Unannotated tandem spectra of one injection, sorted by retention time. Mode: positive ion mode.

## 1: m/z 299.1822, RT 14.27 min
119.9613 | 52
139.9906 | 48
149.1405 | 87
155.0333 | 39
159.0938 | 45
175.0387 | 34
184.8880 | 35
196.1405 | 30
215.8904 | 34
216.1110 | 32
253.1779 | 149
254.1539 | 25
255.1186 | 32
256.9015 | 32
280.2369 | 39
283.2630 | 35
297.2021 | 37
299.1826 | 999

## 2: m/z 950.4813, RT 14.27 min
86.0955 | 243
135.1199 | 71
146.9812 | 540
184.0714 | 214
264.2677 | 73
305.9844 | 86
467.2516 | 103
478.3282 | 76
577.5181 | 159
578.5212 | 69
599.5051 | 265
600.5030 | 64
604.6123 | 83
622.4968 | 64
649.5276 | 114
650.5034 | 95
723.4909 | 173
724.5007 | 72
778.5206 | 64
782.5637 | 999
783.0772 | 58
783.5674 | 506
784.5596 | 89
804.5420 | 58
832.5951 | 151
833.6072 | 63
834.6229 | 58
888.0193 | 64

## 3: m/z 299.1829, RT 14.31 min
126.1000 | 59
146.8540 | 88
182.1556 | 63
194.0187 | 76
203.0639 | 38
203.1224 | 67
256.1194 | 44
256.1456 | 65
257.1433 | 50
258.0421 | 51
276.9694 | 59
282.0296 | 76
282.1146 | 59
282.1567 | 46
283.1207 | 55
297.1136 | 44
297.1378 | 38
299.1862 | 999

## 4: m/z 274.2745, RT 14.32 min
80.9452 | 17
85.1012 | 21
88.0747 | 36
90.9752 | 45
102.0899 | 31
107.9663 | 23
146.0779 | 27
148.0802 | 27
150.0855 | 31
153.0513 | 18
164.0627 | 24
182.9798 | 20
188.1448 | 21
193.1314 | 30
197.0549 | 23
212.0883 | 20
216.9177 | 12
228.2289 | 19
256.2701 | 32
271.2257 | 26
274.2752 | 999

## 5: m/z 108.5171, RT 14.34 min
107.9525 | 999
107.9709 | 292
108.0467 | 512

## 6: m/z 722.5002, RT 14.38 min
383.1450 | 45
495.2648 | 67
551.3288 | 45
663.4536 | 109
664.4577 | 38
685.4341 | 999
686.4396 | 350
687.4446 | 37

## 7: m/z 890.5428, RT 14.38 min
86.0972 | 296
146.9808 | 898
172.0821 | 270
184.0745 | 879
211.1819 | 234
223.1283 | 208
225.1261 | 261
226.1057 | 221
228.1206 | 433
230.1441 | 265
231.0848 | 398
231.1253 | 424
416.2284 | 217
495.2875 | 217
600.4966 | 239
649.5210 | 752
685.4514 | 292
725.5563 | 265
773.5035 | 212
774.5188 | 239
804.5469 | 296
828.5598 | 252
829.5513 | 234
832.5656 | 340
886.5067 | 469
887.5035 | 256
888.4967 | 318
890.5380 | 999

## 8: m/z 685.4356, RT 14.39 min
685.4360 | 999

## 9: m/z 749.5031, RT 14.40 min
83.0583 | 49
87.0548 | 999
95.0791 | 44
119.0837 | 36
146.9828 | 35
184.0737 | 719
185.0804 | 34
186.0774 | 34
361.2728 | 110
362.2837 | 51
390.2763 | 41
495.2645 | 59
569.5105 | 49
609.5312 | 54
663.4515 | 110
664.4531 | 55
685.4304 | 135
686.4423 | 167
688.4429 | 55
692.5016 | 34
709.3732 | 35
745.6038 | 51
746.5873 | 75
746.6173 | 80
747.3483 | 42
747.4041 | 63
747.6138 | 107
749.5139 | 89

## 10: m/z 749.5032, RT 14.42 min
83.0594 | 78
84.0593 | 42
86.0707 | 35
86.0956 | 68
87.0546 | 999
88.0570 | 38
97.0996 | 38
124.9977 | 85
184.0735 | 752
185.0791 | 45
214.1510 | 36
226.0227 | 37
327.0801 | 80
361.2722 | 52
495.2627 | 111
551.3334 | 82
568.4971 | 55
609.5121 | 75
647.4172 | 37
663.4495 | 85
664.4648 | 60
685.4134 | 50
686.4369 | 233
687.4505 | 66
745.6057 | 54
746.6024 | 149
747.5084 | 46
747.6264 | 53

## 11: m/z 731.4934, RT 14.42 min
124.9997 | 44
184.0729 | 744
185.0760 | 32
685.4297 | 36
686.3546 | 33
686.4406 | 684
687.4419 | 999
688.4454 | 159
729.5910 | 69

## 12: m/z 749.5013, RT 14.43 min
82.9453 | 70
83.0584 | 157
87.0548 | 999
88.0511 | 55
124.9983 | 126
146.9820 | 76
184.0731 | 759
185.0718 | 61
308.2937 | 54
327.0797 | 117
383.1460 | 70
390.2768 | 106
439.1898 | 58
495.2668 | 66
551.3268 | 63
552.3215 | 54
568.5064 | 54
663.4530 | 77
685.4245 | 104
686.4398 | 231
687.4408 | 82
745.5963 | 58
746.3809 | 58
746.5176 | 58
746.6063 | 148
747.5807 | 71
747.6254 | 62
749.5018 | 86

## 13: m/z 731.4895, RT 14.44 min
125.0012 | 32
184.0728 | 699
185.0724 | 34
685.4382 | 62
686.4384 | 873
687.4439 | 999
688.4514 | 118
689.4448 | 49
729.5951 | 105

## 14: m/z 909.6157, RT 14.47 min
124.0868 | 950
146.9817 | 217
184.0812 | 93
206.1373 | 83
244.1296 | 54
245.0989 | 175
245.1485 | 154
246.1195 | 78
246.2421 | 325
247.1662 | 999
248.1732 | 84
252.1505 | 53
283.0201 | 53
307.9856 | 78
577.5388 | 67
595.4858 | 59
599.5048 | 114
622.4921 | 69
639.4657 | 58
685.4310 | 127
686.4405 | 56
723.4927 | 149
724.4926 | 63
782.5688 | 262
783.5570 | 126
841.5293 | 80
905.4930 | 75
907.5206 | 67

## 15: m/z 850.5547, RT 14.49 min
86.0945 | 86
146.9819 | 498
184.0733 | 345
184.1063 | 65
186.0710 | 52
189.1114 | 120
190.1095 | 60
191.0800 | 49
577.5188 | 201
578.5301 | 98
579.5262 | 60
599.5010 | 354
600.5023 | 133
685.4529 | 62
723.4933 | 252
778.5541 | 74
779.5297 | 62
782.4739 | 47
782.5701 | 999
783.5809 | 313
784.5764 | 134
785.5727 | 47
786.4996 | 52
807.9982 | 186
808.9838 | 47
835.5707 | 79
848.6538 | 223
850.5576 | 515

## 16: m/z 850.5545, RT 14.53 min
146.9818 | 650
147.9865 | 52
184.0737 | 384
239.2383 | 68
478.3251 | 42
504.3527 | 46
505.3341 | 35
577.5173 | 178
578.5213 | 90
595.4753 | 64
596.4731 | 37
599.5031 | 378
600.4915 | 94
673.5200 | 46
723.4901 | 276
724.4906 | 145
725.5037 | 51
779.5355 | 67
782.5708 | 999
783.5771 | 498
784.5801 | 67
785.5703 | 34
808.0036 | 214
847.5506 | 40
847.6666 | 36
848.5612 | 67
848.6561 | 132
850.5523 | 427

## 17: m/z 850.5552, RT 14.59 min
86.0958 | 107
146.9815 | 612
184.0729 | 90
467.2570 | 45
577.5200 | 254
578.5219 | 65
599.5013 | 337
600.5072 | 112
601.5127 | 32
723.4919 | 226
724.4988 | 60
779.5362 | 37
780.5428 | 40
781.6094 | 33
782.5709 | 999
783.5720 | 414
784.5737 | 173
785.5772 | 33
808.0093 | 30
848.5553 | 32
850.5576 | 391

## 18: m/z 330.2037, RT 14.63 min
83.0611 | 38
124.0866 | 199
125.0924 | 57
148.0841 | 114
165.1141 | 269
207.1248 | 999
208.1323 | 51
230.1441 | 107
290.8830 | 33

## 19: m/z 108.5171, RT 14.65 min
75.9419 | 136
78.9992 | 431
79.9370 | 84
87.0037 | 136
88.0025 | 280
88.9994 | 168
97.0096 | 480
97.9975 | 184
98.0122 | 999
98.9498 | 112
106.0162 | 172

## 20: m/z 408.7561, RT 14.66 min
86.0964 | 999
95.0833 | 202
124.9996 | 475
132.9946 | 172
140.9864 | 239
142.9993 | 212
153.0232 | 218
163.0156 | 693
167.0420 | 197
170.9949 | 183
174.9902 | 371
184.0734 | 936
185.0099 | 424
189.0062 | 462
191.0009 | 225
199.0244 | 189
203.0187 | 367
213.0428 | 268
227.0573 | 163
241.0741 | 183
337.1671 | 303
339.1811 | 562
340.1897 | 202
341.1790 | 318
354.1961 | 235
357.1976 | 921
358.1959 | 238
359.1912 | 282

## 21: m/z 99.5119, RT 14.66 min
78.9982 | 163
79.9956 | 35
88.0040 | 683
89.0022 | 111
97.0090 | 999
98.0067 | 236

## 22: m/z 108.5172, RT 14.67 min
88.0041 | 955
89.0022 | 130
96.0086 | 117
97.0091 | 762
98.0140 | 999
100.0108 | 233
101.9486 | 134
102.1278 | 38
102.9846 | 165
103.9469 | 110
106.0106 | 172
107.0159 | 319

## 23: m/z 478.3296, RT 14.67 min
77.9227 | 53
79.0534 | 142
82.0716 | 56
83.0863 | 76
85.0988 | 62
86.0970 | 110
97.0968 | 53
128.8736 | 54
159.1232 | 52
184.0733 | 65
191.9181 | 52
207.9242 | 61
212.8749 | 76
228.0643 | 74
251.8376 | 54
255.0653 | 54
265.2756 | 72
286.2924 | 61
288.8925 | 73
340.3037 | 66
349.9872 | 61
390.9875 | 82
419.2505 | 80
432.2774 | 54
441.7161 | 52
455.2033 | 65
459.7239 | 56
478.3329 | 999

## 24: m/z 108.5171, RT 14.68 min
75.9458 | 43
77.9998 | 88
84.0051 | 128
87.0020 | 110
88.0037 | 203
89.0063 | 79
94.9540 | 99
96.0089 | 122
97.0091 | 999
98.0135 | 713
98.9516 | 47
98.9602 | 72
98.9925 | 79
105.0371 | 92
106.0145 | 232

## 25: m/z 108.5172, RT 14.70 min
87.0023 | 131
87.9036 | 34
88.0042 | 248
88.0232 | 123
89.0057 | 114
89.9038 | 44
95.0283 | 68
96.0110 | 82
96.0348 | 58
96.9947 | 60
97.0092 | 143
97.0347 | 75
98.0131 | 999
106.0138 | 261
107.0163 | 67

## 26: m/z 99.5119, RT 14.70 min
78.9973 | 165
79.9965 | 63
83.9966 | 53
88.0040 | 691
89.0047 | 71
96.0311 | 31
97.0093 | 999
98.0061 | 183

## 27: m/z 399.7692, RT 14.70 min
86.0955 | 333
117.9599 | 55
124.9972 | 114
162.9451 | 55
163.0142 | 154
166.0610 | 53
180.9529 | 125
181.0267 | 56
184.0741 | 187
295.1898 | 53
313.2053 | 164
318.1806 | 60
321.2126 | 342
322.2136 | 105
323.2212 | 63
331.2177 | 180
332.2168 | 77
335.1899 | 69
337.1981 | 79
339.2214 | 999
340.2205 | 187
341.2226 | 74
357.2339 | 512
358.2423 | 78
380.2542 | 87
389.7589 | 71
390.2528 | 64
399.7726 | 307

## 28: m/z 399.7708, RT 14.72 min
86.0947 | 115
124.9987 | 122
143.0872 | 41
162.9434 | 60
163.0133 | 39
171.0331 | 45
184.0749 | 38
295.1959 | 36
313.2081 | 101
314.2163 | 38
317.1818 | 91
321.2087 | 250
322.2096 | 42
331.2117 | 90
331.3886 | 34
332.2206 | 37
335.1874 | 139
337.2050 | 81
339.2205 | 999
340.2253 | 148
355.2181 | 69
357.2342 | 271
358.2326 | 106
378.0032 | 41
382.3350 | 39
397.7615 | 58
398.2522 | 63
399.7677 | 212

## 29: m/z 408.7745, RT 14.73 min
81.0685 | 267
86.0955 | 920
124.1182 | 223
154.9346 | 247
184.0723 | 658
205.0212 | 237
228.9959 | 208
241.1104 | 218
258.0336 | 208
264.8649 | 198
266.8037 | 247
319.1892 | 445
329.3620 | 208
331.2180 | 420
337.2044 | 999
339.2259 | 406
342.2308 | 213
346.3615 | 237
348.8691 | 277
354.1842 | 262
355.2155 | 391
358.2613 | 331
369.1960 | 252
371.2620 | 346
389.7781 | 262
396.2731 | 267
405.4988 | 321
407.1169 | 218

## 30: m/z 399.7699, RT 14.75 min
118.9227 | 82
124.9988 | 67
163.0155 | 278
167.0423 | 69
176.9411 | 66
198.9645 | 72
208.1378 | 82
289.1246 | 69
313.2119 | 168
321.2187 | 189
322.2119 | 115
331.2232 | 146
332.2238 | 86
335.1966 | 82
337.2009 | 82
339.2211 | 999
340.2181 | 89
343.2092 | 81
357.2320 | 379
357.9552 | 67
358.2413 | 188
371.2818 | 76
380.7806 | 107
382.7640 | 153
389.2723 | 69
390.2639 | 220
392.8548 | 76
399.7683 | 260

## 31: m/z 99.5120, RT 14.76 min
77.9975 | 193
78.9994 | 257
83.9956 | 78
84.0896 | 86
87.0040 | 193
88.0035 | 964
89.0033 | 206
90.9502 | 43
93.9961 | 78
96.0054 | 131
97.0101 | 999
97.0297 | 509
98.0065 | 179

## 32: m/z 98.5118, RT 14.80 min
77.9999 | 330
85.0104 | 137
85.0227 | 214
87.0048 | 999
88.0034 | 249
90.9442 | 137
96.0079 | 279
96.0308 | 137
97.0100 | 159

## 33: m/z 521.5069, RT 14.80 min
182.0160 | 56
186.9307 | 62
230.7805 | 74
236.9634 | 52
250.9048 | 66
299.8670 | 58
333.1996 | 82
339.9168 | 55
346.8451 | 55
349.9867 | 56
373.8003 | 70
395.4776 | 84
421.0697 | 68
428.3083 | 55
431.9430 | 63
442.4807 | 68
442.8249 | 56
451.4949 | 76
453.9425 | 83
458.4453 | 78
473.1457 | 59
498.4924 | 548
499.0116 | 71
500.4798 | 63
507.4989 | 999
508.0024 | 163
510.0024 | 82
517.0094 | 54

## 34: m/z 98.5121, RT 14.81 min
76.0163 | 98
78.0000 | 79
86.0002 | 83
87.0036 | 999
87.0705 | 59
88.0028 | 314
91.0094 | 89
93.0291 | 50
95.0314 | 81
96.0077 | 552
96.0335 | 146
97.0103 | 159

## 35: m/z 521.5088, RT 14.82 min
191.8164 | 115
214.9154 | 117
250.9421 | 140
273.1905 | 108
307.8554 | 103
361.6772 | 95
363.3146 | 101
363.8246 | 110
371.7939 | 95
395.4854 | 124
404.4872 | 106
422.1592 | 112
442.4845 | 155
443.0032 | 101
450.9594 | 124
459.8695 | 103
463.4590 | 103
467.9952 | 99
481.8057 | 103
486.7694 | 112
498.4933 | 857
498.7187 | 130
498.9926 | 310
502.7700 | 142
507.4993 | 999
508.0022 | 243
509.5042 | 137
513.4006 | 101

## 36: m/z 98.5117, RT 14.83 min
77.9990 | 296
82.9957 | 64
87.0041 | 999
87.0281 | 65
88.0038 | 71
88.0212 | 142
90.9481 | 62
95.0114 | 69
96.0092 | 458
96.0298 | 110
97.0069 | 260

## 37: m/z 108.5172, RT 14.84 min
77.0038 | 62
77.9981 | 293
83.0017 | 60
85.0065 | 90
86.0070 | 221
87.0043 | 794
88.0030 | 75
89.0098 | 119
95.0093 | 60
95.1257 | 32
96.0086 | 999
97.0275 | 168
98.0142 | 156
98.9849 | 59
99.9472 | 105
105.0182 | 47
106.0348 | 181

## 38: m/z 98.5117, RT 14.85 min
77.0015 | 78
77.9979 | 268
78.9978 | 100
82.9951 | 55
86.0252 | 50
87.0037 | 999
90.9499 | 75
95.0102 | 47
96.0089 | 574

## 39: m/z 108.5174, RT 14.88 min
77.9987 | 147
82.9975 | 67
85.0088 | 133
86.0069 | 242
87.0035 | 999
90.9036 | 36
95.0104 | 89
95.9765 | 57
96.0097 | 631
96.0329 | 50
98.0170 | 63
105.0153 | 180
105.0395 | 137
106.0340 | 238

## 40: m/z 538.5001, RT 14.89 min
156.8890 | 51
247.9270 | 54
259.9162 | 60
298.9261 | 51
342.9159 | 63
365.7599 | 55
377.8234 | 76
389.6573 | 60
390.8116 | 58
433.9313 | 89
439.7924 | 54
442.4797 | 60
455.3167 | 62
462.4454 | 53
471.1585 | 52
480.4760 | 54
482.7971 | 54
487.8088 | 48
498.4940 | 577
498.6516 | 51
498.9908 | 79
507.4953 | 999
507.9995 | 303
508.5110 | 55
510.0034 | 122
516.5082 | 60
518.9536 | 51
519.0067 | 197

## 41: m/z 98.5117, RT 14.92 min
77.9975 | 154
78.9984 | 57
82.9950 | 73
87.0034 | 999
88.0056 | 57
96.0086 | 466
97.0096 | 33

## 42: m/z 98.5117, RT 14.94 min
78.0002 | 102
82.9961 | 51
86.0067 | 93
87.0038 | 999
96.0086 | 584

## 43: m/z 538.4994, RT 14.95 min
149.9471 | 121
175.9924 | 173
218.9453 | 121
250.9132 | 214
266.9930 | 136
300.7753 | 118
349.9966 | 144
361.8301 | 139
377.4626 | 150
377.8929 | 127
395.4814 | 225
404.4833 | 127
431.9620 | 130
433.9380 | 251
445.7208 | 121
451.4897 | 182
466.7670 | 133
474.9405 | 144
480.4825 | 139
482.7565 | 139
497.9132 | 136
498.4962 | 999
498.9969 | 286
507.4925 | 797
510.0108 | 196
510.4997 | 141
516.5091 | 136
526.5125 | 124

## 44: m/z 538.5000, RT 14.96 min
95.0128 | 136
262.9208 | 97
263.9086 | 107
278.8513 | 110
322.7766 | 118
349.2689 | 105
413.9257 | 102
414.7660 | 144
423.0782 | 118
433.9547 | 107
437.7825 | 105
439.1345 | 139
451.9557 | 107
453.6895 | 97
468.9046 | 125
469.8831 | 97
479.6647 | 110
483.8815 | 102
487.2783 | 105
498.4879 | 298
501.0072 | 241
509.9999 | 962
511.0244 | 120
519.0037 | 999
519.4938 | 162
521.5037 | 136
528.0060 | 154
538.4975 | 332

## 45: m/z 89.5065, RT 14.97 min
77.9988 | 88
81.9371 | 69
82.9963 | 44
86.0073 | 62
87.0037 | 999
88.0061 | 48

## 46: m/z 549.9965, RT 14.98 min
113.9660 | 67
115.9589 | 281
133.9695 | 170
166.9393 | 40
508.4821 | 34
508.9833 | 154
509.9967 | 36
517.9831 | 101
518.5026 | 53
518.9995 | 33
525.9935 | 93
526.4938 | 44
526.9909 | 707
527.4969 | 158
527.9890 | 63
529.4957 | 184
529.9923 | 47
530.4978 | 51
536.9948 | 45
537.4987 | 72
538.3970 | 32
538.4998 | 999
539.0042 | 293
539.4975 | 118
539.9937 | 34
540.4843 | 36
545.9576 | 39

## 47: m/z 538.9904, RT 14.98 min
243.8898 | 127
291.8412 | 148
327.9317 | 224
335.2538 | 176
341.7893 | 124
343.7829 | 203
349.2246 | 165
386.8673 | 134
469.1176 | 145
484.2481 | 179
487.1547 | 145
493.0793 | 231
498.2437 | 138
498.4906 | 441
498.7236 | 152
498.9895 | 155
500.9970 | 496
501.8183 | 186
507.4797 | 152
507.5049 | 220
508.0029 | 127
510.0009 | 999
510.9924 | 134
518.9995 | 775
519.4880 | 134
520.8581 | 134
526.9953 | 358
527.4954 | 134

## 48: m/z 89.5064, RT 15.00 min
77.9988 | 266
79.0003 | 44
81.9371 | 92
86.0066 | 108
87.0039 | 999

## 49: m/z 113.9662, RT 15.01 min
79.9990 | 60
84.9932 | 28
87.0009 | 32
88.9573 | 25
89.0034 | 97
90.9280 | 22
90.9497 | 615
91.0036 | 20
91.9476 | 49
92.9512 | 53
97.0120 | 31
98.0118 | 77
99.9518 | 27
100.9460 | 122
101.9476 | 31
107.0153 | 58
108.9618 | 86
109.0121 | 34
111.9722 | 111
113.9658 | 999

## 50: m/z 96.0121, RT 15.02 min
78.0004 | 201
81.9380 | 33
82.9982 | 49
86.0087 | 71
87.0053 | 999
90.9497 | 39
96.0099 | 263

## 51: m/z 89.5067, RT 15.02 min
77.0026 | 126
77.9997 | 741
78.9991 | 83
79.9436 | 75
81.9387 | 699
82.9978 | 195
83.9466 | 73
86.0084 | 95
87.0059 | 999
88.0056 | 150

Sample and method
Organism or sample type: Homo sapiens
MS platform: maXis 4G
Preparation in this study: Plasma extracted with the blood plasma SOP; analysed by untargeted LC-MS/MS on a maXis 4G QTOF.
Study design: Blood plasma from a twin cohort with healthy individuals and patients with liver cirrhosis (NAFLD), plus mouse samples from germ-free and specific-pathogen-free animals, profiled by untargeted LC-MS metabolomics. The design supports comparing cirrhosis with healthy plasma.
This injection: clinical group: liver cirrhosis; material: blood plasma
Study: Nobel twin study blood plasma
Keywords: blood, serum, twins, NAFLD, Cirrhosis
